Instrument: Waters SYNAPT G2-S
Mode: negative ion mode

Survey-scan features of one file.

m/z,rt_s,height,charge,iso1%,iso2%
217.976,68,1.2e3,-,-,-
128.071,68,1.2e3,-,-,-
103.040,68,1.0e3,-,-,-
225.052,68,9.1e2,-,-,-
206.049,68,8.9e2,-,-,-
286.105,68,8.9e2,-,-,-
135.030,68,7.5e2,-,-,-
191.056,68,6.4e2,-,-,-
325.055,68,6.0e2,-,-,-
138.020,68,4.8e2,-,-,-
370.056,68,2.9e2,-,-,-
216.052,68,2.8e2,-,-,-
120.012,68,2.7e2,-,-,-
357.086,69,2.2e3,-,-,-
100.040,69,1.8e3,-,-,-
300.073,69,1.5e3,-,-,-
295.104,69,1.2e3,1,23,-
190.965,69,1.2e3,-,-,-
272.041,69,9.6e2,-,-,-
608.183,69,6.3e2,-,-,-
298.025,69,3.7e2,-,-,-
203.055,69,3.4e2,-,-,-
353.047,69,3.0e2,-,-,-
284.088,69,2.3e2,-,-,-
634.072,70,4.5e3,-,-,-
130.051,70,2.4e3,-,-,-
424.050,70,1.6e3,-,-,-
204.088,70,1.6e3,-,-,-
217.035,70,1.4e3,-,-,-
262.039,70,1.3e3,-,-,-
199.025,70,1.2e3,-,-,-
155.035,70,1.1e3,-,-,-
218.049,70,9.8e2,-,-,-
184.061,70,9.4e2,-,-,-
304.104,70,9.3e2,-,-,-
232.083,70,7.7e2,-,-,-
222.043,70,6.9e2,-,-,-
246.097,70,5.3e2,-,-,-
129.056,70,4.7e2,-,-,-
314.019,70,4.3e2,-,-,-
